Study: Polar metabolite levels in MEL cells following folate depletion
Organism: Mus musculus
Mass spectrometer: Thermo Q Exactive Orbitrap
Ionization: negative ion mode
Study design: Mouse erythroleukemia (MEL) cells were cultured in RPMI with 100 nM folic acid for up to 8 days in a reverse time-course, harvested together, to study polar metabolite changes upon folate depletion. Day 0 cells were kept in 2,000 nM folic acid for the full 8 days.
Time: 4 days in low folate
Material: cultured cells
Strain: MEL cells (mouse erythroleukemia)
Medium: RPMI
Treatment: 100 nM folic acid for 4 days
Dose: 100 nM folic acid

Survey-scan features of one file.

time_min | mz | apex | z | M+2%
12.26 | 388.936 | 1.0e5 | - | -
12.26 | 409.045 | 1.0e5 | - | -
12.26 | 114.996 | 8.8e4 | - | -
12.26 | 232.998 | 7.9e4 | - | -
12.26 | 405.017 | 7.0e4 | - | -
12.26 | 374.043 | 7.0e4 | - | -
12.26 | 136.940 | 6.7e4 | - | -
12.26 | 167.992 | 6.6e4 | - | -
12.26 | 157.087 | 5.4e4 | - | -
12.26 | 144.031 | 2.9e4 | - | -
12.30 | 213.002 | 2.9e5 | - | -
12.30 | 190.932 | 1.8e5 | - | -
12.30 | 216.910 | 1.3e5 | - | -
12.30 | 95.006 | 1.1e5 | - | -
12.30 | 310.970 | 1.1e5 | - | -
12.30 | 252.982 | 8.3e4 | - | -
12.30 | 169.000 | 7.7e4 | - | -
12.30 | 97.960 | 5.8e4 | - | -
12.30 | 145.051 | 5.5e4 | - | -
12.30 | 363.036 | 4.8e4 | - | -
12.30 | 269.249 | 4.8e4 | - | -
12.30 | 130.999 | 4.3e4 | - | -
12.34 | 191.090 | 1.8e5 | - | -
12.34 | 216.020 | 1.2e5 | - | -
12.34 | 125.901 | 9.0e4 | - | -
12.34 | 542.890 | 3.4e4 | - | -
12.38 | 371.976 | 3.0e5 | - | -
12.38 | 183.997 | 2.8e5 | - | -
12.38 | 191.108 | 1.4e5 | - | -
12.38 | 205.036 | 8.8e4 | - | -
12.38 | 129.092 | 5.9e4 | - | -
12.38 | 190.990 | 4.5e4 | - | -
12.38 | 299.030 | 4.1e4 | - | -
12.38 | 151.052 | 3.7e4 | - | -
12.38 | 528.961 | 2.7e4 | - | -
12.42 | 365.038 | 1.7e5 | - | -
12.42 | 450.950 | 1.2e5 | - | -
12.42 | 521.959 | 1.1e5 | - | -
12.42 | 493.454 | 1.1e5 | - | -
12.42 | 259.459 | 6.9e4 | - | -
